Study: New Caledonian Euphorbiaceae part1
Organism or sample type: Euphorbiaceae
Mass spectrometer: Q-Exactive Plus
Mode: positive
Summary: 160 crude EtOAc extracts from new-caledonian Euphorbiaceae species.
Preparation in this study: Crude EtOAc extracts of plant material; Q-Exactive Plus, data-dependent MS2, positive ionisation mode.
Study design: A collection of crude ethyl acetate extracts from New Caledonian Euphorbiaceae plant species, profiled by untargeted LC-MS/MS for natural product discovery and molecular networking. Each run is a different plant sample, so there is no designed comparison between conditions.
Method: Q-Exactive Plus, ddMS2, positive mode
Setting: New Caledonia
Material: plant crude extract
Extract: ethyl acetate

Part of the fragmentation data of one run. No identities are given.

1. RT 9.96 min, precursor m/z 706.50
m/z (Th), Int.
57.071, 54
383.141, 126
439.204, 546
440.207, 71
495.266, 1000
496.270, 178
551.329, 135
552.332, 26

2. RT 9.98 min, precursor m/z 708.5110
m/z (Th), Int.
57.071, 68
63.982, 39
327.077, 25
383.141, 136
384.143, 42
439.203, 556
440.207, 225
441.210, 35
495.266, 1000
496.270, 544
497.273, 91
551.329, 112
552.332, 85

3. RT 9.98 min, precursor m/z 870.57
m/z (Th), Int.
459.218, 142
460.224, 64
461.233, 28
492.252, 35
505.220, 23
519.239, 71
520.245, 24
531.240, 39
532.246, 38
533.255, 976
560.242, 24
577.246, 25
591.260, 21
592.268, 348
593.276, 1000

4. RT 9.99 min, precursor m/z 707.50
m/z (Th), Int.
57.071, 62
63.980, 24
327.076, 24
383.141, 126
384.144, 22
439.204, 499
440.207, 122
495.266, 1000
496.270, 271
497.272, 28
551.329, 127
552.332, 37

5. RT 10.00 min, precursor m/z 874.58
m/z (Th), Int.
69.070, 21
459.217, 50
460.223, 126
461.226, 137
462.233, 65
463.238, 26
492.250, 21
493.253, 46
506.222, 25
507.229, 25
519.237, 22
520.241, 50
521.248, 48
522.250, 22
533.256, 300
534.259, 866
535.262, 796
536.265, 197
562.248, 21
579.249, 20
592.269, 55
593.274, 424
594.279, 1000
595.282, 997
596.285, 251

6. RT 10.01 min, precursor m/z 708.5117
m/z (Th), Int.
57.071, 44
383.141, 114
384.146, 34
439.204, 497
440.207, 127
495.266, 1000
496.269, 310
497.275, 46
551.329, 132
552.332, 48

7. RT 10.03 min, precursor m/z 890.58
m/z (Th), Int.
476.213, 259
477.219, 344
478.225, 194
503.243, 303
504.247, 758
505.251, 613
516.246, 283
517.250, 260
522.261, 326
523.266, 299
531.239, 247
532.242, 793
533.245, 721
534.250, 189
537.243, 191
549.247, 442
550.252, 1000
551.257, 982
552.260, 334
560.237, 492
561.240, 530
592.263, 478
593.266, 543
594.267, 177
609.267, 200
610.273, 667
611.277, 779
612.280, 201

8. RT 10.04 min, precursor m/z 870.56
m/z (Th), Int.
459.219, 153
460.225, 69
461.234, 32
491.246, 21
492.253, 36
505.221, 28
519.240, 83
520.245, 23
531.241, 49
532.247, 40
533.256, 1000
560.243, 23
577.246, 24
591.261, 22
592.269, 344
593.277, 966

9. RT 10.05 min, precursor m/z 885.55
m/z (Th), Int.
69.071, 59
475.211, 192
476.217, 56
477.226, 70
487.212, 49
491.203, 52
501.232, 179
502.245, 65
503.247, 516
519.244, 95
521.262, 99
529.225, 54
530.233, 49
531.242, 123
533.218, 47
534.226, 98
535.229, 121
546.228, 59
547.235, 1000
548.241, 202
549.252, 338
575.230, 94
579.264, 181
589.247, 44
606.249, 53
607.256, 407
608.264, 237
609.273, 47

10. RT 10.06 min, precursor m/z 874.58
m/z (Th), Int.
69.069, 22
459.217, 53
460.221, 129
461.226, 147
462.232, 82
463.238, 31
492.249, 25
493.253, 40
494.257, 26
506.218, 20
520.241, 46
521.246, 50
522.252, 22
533.254, 310
534.257, 869
535.260, 836
536.263, 176
562.252, 30
566.290, 22
592.268, 61
593.273, 416
594.277, 1000
595.281, 973
596.284, 241

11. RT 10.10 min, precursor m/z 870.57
m/z (Th), Int.
459.218, 159
460.225, 63
461.233, 30
492.253, 40
505.220, 23
519.239, 81
520.245, 27
531.240, 55
532.246, 42
533.255, 1000
560.241, 24
577.245, 26
591.260, 24
592.269, 363
593.276, 989

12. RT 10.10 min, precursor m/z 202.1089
m/z (Th), Int.
68.050, 31
79.030, 62
93.045, 46
95.061, 33
119.061, 35
120.056, 166
121.064, 38
134.071, 42
161.082, 1000
162.087, 59
179.093, 61
188.083, 44
202.109, 143

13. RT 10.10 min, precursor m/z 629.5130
m/z (Th), Int.
89.060, 24
91.915, 23
95.086, 38
107.086, 30
109.102, 30
116.067, 23
134.846, 23
164.083, 55
165.091, 296
176.084, 34
203.107, 219
204.113, 99
205.122, 32
217.122, 45
319.225, 1000
320.228, 98
345.238, 45
411.362, 24
428.363, 143
429.371, 43
580.354, 26
587.679, 27
629.516, 367

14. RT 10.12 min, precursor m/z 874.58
m/z (Th), Int.
165.092, 33
459.218, 47
460.222, 119
461.228, 120
462.233, 65
463.240, 27
492.250, 22
493.257, 38
494.255, 21
506.228, 27
519.231, 20
520.244, 43
521.248, 54
533.255, 280
534.259, 857
535.262, 770
536.265, 168
567.287, 23
579.254, 21
592.271, 49
593.274, 388
594.279, 1000
595.282, 938
596.285, 219

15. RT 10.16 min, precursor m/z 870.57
m/z (Th), Int.
459.217, 155
460.224, 63
461.232, 31
491.244, 22
492.252, 35
505.219, 20
519.238, 83
520.243, 22
531.240, 48
532.245, 41
533.255, 1000
560.239, 21
577.247, 22
591.259, 25
592.268, 359
593.276, 958

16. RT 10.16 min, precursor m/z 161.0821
m/z (Th), Int.
54.034, 23
66.034, 18
67.030, 40
68.050, 148
79.030, 248
80.037, 168
81.045, 19
92.050, 17
93.045, 243
95.061, 55
96.045, 58
105.070, 84
107.061, 58
111.055, 21
119.048, 18
119.061, 71
119.086, 48
120.056, 667
121.064, 603
133.064, 43
133.101, 24
134.071, 211
135.066, 24
138.066, 74
139.073, 18
144.056, 17
159.067, 40
161.082, 1000

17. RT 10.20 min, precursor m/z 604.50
m/z (Th), Int.
57.071, 31
69.070, 32
81.070, 78
93.070, 22
95.086, 36
107.086, 30
319.224, 1000
320.227, 296
604.503, 225

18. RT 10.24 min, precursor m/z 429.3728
m/z (Th), Int.
57.070, 171
69.070, 63
71.086, 104
81.070, 86
83.086, 23
85.102, 76
95.086, 66
109.102, 59
149.096, 91
163.112, 146
164.083, 93
165.091, 1000
166.094, 31
167.070, 28
175.112, 63
177.090, 123
177.128, 26
191.107, 140
203.107, 319
204.110, 99
205.122, 139
219.139, 30
225.160, 21
311.294, 155

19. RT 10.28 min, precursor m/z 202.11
m/z (Th), Int.
63.969, 39
63.972, 41
68.050, 27
79.029, 38
93.045, 51
95.061, 33
119.060, 26
120.056, 158
121.064, 42
134.071, 28
160.087, 21
161.082, 1000
162.087, 54
175.098, 21
179.093, 57
188.083, 70
202.109, 119

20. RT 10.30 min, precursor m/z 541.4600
m/z (Th), Int.
89.060, 463
92.050, 241
253.750, 223
482.393, 260
541.457, 1000

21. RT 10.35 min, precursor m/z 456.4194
m/z (Th), Int.
57.070, 36
60.045, 112
67.055, 24
69.070, 35
70.066, 28
71.086, 26
81.070, 207
85.102, 28
93.070, 46
95.086, 59
97.101, 24
105.070, 27
107.086, 26
109.101, 33
111.117, 24
119.086, 24
121.101, 30
123.117, 27
133.101, 22
135.117, 24
147.117, 28
149.133, 23
159.117, 30
161.133, 27
201.163, 20
211.095, 12
397.384, 33
456.420, 1000

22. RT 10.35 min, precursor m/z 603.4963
m/z (Th), Int.
57.070, 21
81.070, 36
95.086, 27
107.086, 23
109.101, 23
121.101, 23
319.224, 1000
320.227, 90
483.366, 33
538.524, 23
603.499, 221

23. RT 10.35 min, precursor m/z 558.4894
m/z (Th), Int.
67.055, 36
69.070, 25
81.070, 43
83.086, 21
91.055, 18
93.070, 36
95.086, 21
105.070, 23
107.086, 29
109.101, 45
133.101, 47
151.112, 22
294.242, 37
402.373, 37
540.477, 519
541.480, 128
558.488, 1000

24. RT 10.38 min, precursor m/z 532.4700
m/z (Th), Int.
67.055, 26
69.071, 11
81.070, 48
83.086, 23
91.055, 20
93.070, 31
95.086, 35
107.086, 27
109.101, 36
119.086, 10
121.101, 20
151.112, 27
203.106, 111
277.216, 11
294.243, 27
376.358, 33
402.372, 24
486.467, 19
514.462, 472
515.465, 113
532.472, 1000

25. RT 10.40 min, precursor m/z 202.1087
m/z (Th), Int.
68.050, 26
79.030, 48
93.045, 45
95.061, 21
119.060, 24
120.056, 165
121.064, 45
134.071, 37
161.082, 1000
162.087, 61
175.098, 21
179.093, 80
188.083, 32
202.109, 110

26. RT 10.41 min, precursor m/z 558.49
m/z (Th), Int.
67.055, 50
69.070, 14
81.070, 42
83.086, 12
91.055, 14
93.070, 22
95.086, 33
97.101, 11
105.070, 10
107.086, 14
109.101, 35
121.102, 11
133.101, 41
151.112, 29
294.243, 26
402.375, 27
540.478, 512
541.480, 134
558.488, 1000

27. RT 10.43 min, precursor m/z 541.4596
m/z (Th), Int.
81.070, 120
91.962, 113
110.085, 108
117.912, 117
140.097, 125
191.197, 124
496.882, 135
541.457, 1000

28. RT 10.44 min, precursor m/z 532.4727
m/z (Th), Int.
55.055, 16
57.071, 16
64.038, 48
64.041, 109
67.055, 44
69.070, 40
79.055, 11
81.070, 66
93.070, 21
95.086, 21
97.101, 12
107.086, 16
109.101, 48
119.086, 11
123.116, 13
133.101, 64
135.117, 13
147.117, 13
151.112, 14
161.132, 11
175.148, 11
203.107, 146
294.242, 43
376.358, 49
433.507, 12
514.462, 537
515.465, 138
532.471, 1000

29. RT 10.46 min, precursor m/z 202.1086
m/z (Th), Int.
65.924, 34
79.030, 62
93.045, 61
119.060, 31
120.056, 163
121.064, 38
134.071, 50
161.082, 1000
162.088, 44
175.098, 30
179.093, 57
202.109, 145

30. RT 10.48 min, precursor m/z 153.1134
m/z (Th), Int.
55.055, 24
56.050, 63
58.066, 70
59.061, 104
68.050, 69
70.066, 123
71.061, 94
72.045, 40
83.049, 22
83.061, 67
84.081, 28
85.076, 91
94.065, 31
95.061, 315
97.076, 103
98.071, 23
109.076, 101
110.072, 162
111.080, 106
111.092, 283
112.087, 888
112.112, 23
122.071, 63
124.087, 28
135.091, 66
136.087, 562
137.107, 40
153.113, 1000

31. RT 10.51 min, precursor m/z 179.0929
m/z (Th), Int.
56.014, 274
68.050, 65
70.065, 22
95.061, 290
96.056, 24
97.040, 161
97.076, 75
105.070, 43
109.076, 23
110.072, 63
111.092, 25
112.087, 48
120.056, 53
121.076, 25
122.071, 21
136.087, 141
137.082, 1000
137.107, 23
138.102, 77
149.120, 20
161.082, 61
161.132, 25
162.102, 69
179.092, 173

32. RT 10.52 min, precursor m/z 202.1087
m/z (Th), Int.
79.030, 48
93.045, 48
119.060, 33
120.056, 174
121.063, 41
134.071, 49
161.082, 1000
162.086, 69
179.093, 70
188.082, 26
202.109, 131

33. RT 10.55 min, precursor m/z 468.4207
m/z (Th), Int.
55.055, 66
58.030, 100
60.045, 163
63.890, 462
67.055, 163
69.071, 712
70.066, 121
79.055, 64
81.071, 1000
83.086, 111
84.081, 639
93.071, 224
95.086, 544
107.086, 227
109.102, 369
119.086, 148
121.102, 210
123.117, 193
126.092, 67
133.102, 114
135.117, 227
137.133, 120
147.117, 104
149.133, 126
150.128, 109
152.144, 172
450.408, 153
468.421, 479

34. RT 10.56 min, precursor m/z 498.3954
m/z (Th), Int.
69.071, 175
81.070, 216
84.081, 74
93.070, 133
95.086, 151
105.071, 81
107.086, 178
108.081, 83
109.101, 132
110.097, 73
119.086, 90
121.101, 184
133.101, 100
135.117, 115
147.117, 68
150.128, 65
190.159, 112
204.175, 934
205.179, 66
232.097, 305
272.237, 195
274.218, 112
398.307, 79
466.368, 275
467.374, 64
480.384, 326
481.385, 77
498.395, 1000

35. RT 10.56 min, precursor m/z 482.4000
m/z (Th), Int.
67.055, 127
69.071, 734
79.055, 125
81.070, 1000
93.070, 281
94.066, 183
95.086, 472
96.081, 119
105.070, 135
107.086, 347
108.081, 137
109.101, 222
110.060, 92
119.086, 76
121.101, 251
123.117, 109
124.076, 167
124.112, 95
133.101, 122
135.117, 209
137.132, 75
138.091, 145
147.117, 92
148.112, 106
149.133, 123
439.843, 131
464.389, 94
482.400, 389

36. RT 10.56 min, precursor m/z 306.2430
m/z (Th), Int.
58.066, 10
67.055, 7
69.070, 11
81.070, 10
84.081, 27
85.029, 6
93.070, 20
95.086, 27
107.086, 26
109.101, 9
119.086, 12
121.101, 9
122.096, 9
123.117, 11
135.117, 7
137.120, 6
150.128, 52
164.144, 20
165.151, 32
173.133, 6
175.148, 6
185.132, 6
190.158, 7
192.174, 7
272.237, 10
278.212, 22
288.232, 59
306.243, 1000

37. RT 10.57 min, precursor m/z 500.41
m/z (Th), Int.
58.066, 88
69.071, 528
81.070, 498
93.070, 325
95.086, 392
105.070, 330
107.086, 295
108.081, 422
109.102, 328
110.097, 146
119.086, 95
121.102, 258
122.097, 148
124.113, 150
133.101, 286
135.117, 216
147.117, 95
150.128, 1000
165.151, 219
190.160, 146
204.175, 817
205.179, 306
272.237, 204
424.356, 197
468.382, 230
481.387, 153
482.399, 333
500.411, 464

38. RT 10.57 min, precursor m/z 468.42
m/z (Th), Int.
55.055, 87
57.070, 82
60.045, 123
67.055, 185
69.070, 711
70.066, 99
79.055, 89
81.070, 1000
82.074, 118
83.086, 114
84.081, 688
93.070, 216
95.086, 489
96.081, 92
105.070, 101
107.086, 271
109.101, 336
119.086, 122
121.101, 234
123.117, 135
126.091, 115
135.117, 188
137.132, 91
147.117, 82
149.132, 130
152.143, 143
450.408, 105
468.420, 244

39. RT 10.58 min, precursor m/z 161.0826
m/z (Th), Int.
54.035, 54
66.035, 40
67.030, 54
68.050, 173
69.045, 20
78.035, 17
79.030, 252
80.025, 48
80.038, 190
81.045, 24
92.050, 24
93.045, 292
95.061, 71
96.045, 65
105.070, 69
107.061, 62
111.056, 24
119.061, 85
119.086, 47
120.056, 691
121.064, 529
133.064, 48
133.102, 22
134.072, 188
135.067, 20
138.066, 84
159.067, 25
161.083, 1000

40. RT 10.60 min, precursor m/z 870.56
m/z (Th), Int.
459.217, 156
460.224, 60
461.233, 30
491.244, 23
492.251, 38
505.218, 22
519.238, 82
520.244, 23
531.239, 44
532.244, 43
533.254, 1000
560.241, 25
565.280, 26
577.246, 28
592.267, 351
593.275, 604

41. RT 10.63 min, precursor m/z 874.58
m/z (Th), Int.
69.070, 37
71.086, 40
81.070, 34
83.086, 33
165.091, 83
459.217, 63
460.222, 168
461.226, 188
462.232, 95
493.253, 50
520.245, 60
521.247, 54
533.254, 357
534.258, 1000
535.261, 973
536.264, 215
567.285, 31
592.268, 70
593.273, 418
594.278, 834
595.281, 699
596.283, 164

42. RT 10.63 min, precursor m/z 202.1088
m/z (Th), Int.
79.029, 49
93.045, 60
119.061, 34
120.056, 188
121.064, 44
134.071, 32
161.082, 1000
162.086, 69
179.093, 66
202.109, 140

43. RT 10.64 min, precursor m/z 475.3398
m/z (Th), Int.
81.070, 30
95.086, 27
115.021, 25
195.099, 1000
196.103, 42
247.169, 22
390.172, 24

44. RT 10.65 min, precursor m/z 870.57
m/z (Th), Int.
459.218, 163
460.225, 73
461.233, 33
492.253, 35
505.222, 22
519.240, 82
520.245, 25
531.241, 48
532.246, 45
533.256, 1000
560.242, 24
565.282, 25
577.246, 27
591.261, 32
592.269, 338
593.277, 583

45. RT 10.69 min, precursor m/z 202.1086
m/z (Th), Int.
68.050, 27
79.030, 50
93.045, 59
95.061, 27
114.956, 23
119.061, 23
120.056, 156
121.064, 51
134.071, 44
161.082, 1000
162.087, 47
175.098, 29
179.092, 50
188.083, 26
202.109, 144

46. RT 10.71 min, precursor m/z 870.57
m/z (Th), Int.
459.217, 162
460.223, 67
461.233, 29
492.251, 37
505.217, 25
519.237, 86
520.242, 29
531.240, 58
532.245, 46
533.254, 1000
534.258, 23
560.242, 20
565.281, 27
577.248, 23
591.261, 34
592.267, 333
593.275, 563

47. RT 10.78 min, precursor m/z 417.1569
m/z (Th), Int.
71.894, 17
98.097, 285
150.067, 21
151.076, 87
182.154, 116
188.923, 16
191.106, 19
236.011, 29
417.157, 1000

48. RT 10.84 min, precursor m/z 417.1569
m/z (Th), Int.
98.097, 180
151.075, 27
182.154, 88
236.010, 27
417.157, 1000

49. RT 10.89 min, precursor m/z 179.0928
m/z (Th), Int.
56.014, 248
65.882, 31
68.050, 58
70.066, 24
81.070, 20
95.061, 310
96.056, 30
97.040, 164
97.076, 63
105.070, 27
110.072, 91
120.056, 55
121.076, 23
123.080, 22
124.087, 21
136.087, 103
137.082, 1000
138.102, 68
139.098, 24
155.974, 61
161.082, 64
161.133, 28
162.102, 55
179.093, 161

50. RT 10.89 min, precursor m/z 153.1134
m/z (Th), Int.
56.050, 29
59.061, 119
68.050, 88
70.066, 191
71.061, 143
72.045, 43
72.081, 34
81.070, 20
82.066, 33
83.061, 44
85.077, 141
94.065, 46
95.061, 329
97.076, 115
108.056, 25
109.076, 120
110.072, 176
111.080, 130
111.092, 331
112.087, 919
113.071, 24
122.071, 47
124.087, 33
126.103, 34
135.091, 36
136.087, 618
137.107, 32
153.113, 1000

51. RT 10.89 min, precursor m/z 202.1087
m/z (Th), Int.
64.054, 41
68.050, 21
79.029, 37
93.045, 43
95.061, 24
119.061, 29
120.056, 146
121.064, 35
134.071, 30
161.082, 1000
162.086, 54
179.092, 57
202.108, 109

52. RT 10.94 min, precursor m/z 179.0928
m/z (Th), Int.
56.014, 233
63.887, 35
63.890, 173
68.050, 50
95.061, 258
96.056, 42
96.081, 21
97.040, 159
97.076, 23
105.070, 25
109.076, 23
110.072, 94
112.087, 50
120.056, 39
122.072, 23
134.956, 27
136.087, 115
137.082, 1000
138.102, 76
149.120, 20
155.974, 58
161.082, 58
161.133, 24
162.102, 68
179.093, 135

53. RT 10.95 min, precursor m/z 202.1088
m/z (Th), Int.
68.050, 22
79.030, 58
93.045, 71
95.061, 23
119.061, 31
120.056, 164
121.064, 51
134.071, 47
161.082, 1000
162.088, 48
175.098, 32
179.093, 66
202.109, 125

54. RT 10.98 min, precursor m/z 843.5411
m/z (Th), Int.
69.071, 32
95.086, 48
477.264, 52
491.205, 69
492.213, 33
493.261, 23
503.244, 1000
504.247, 189
521.255, 332
522.258, 59
537.248, 26
565.245, 344
566.246, 79
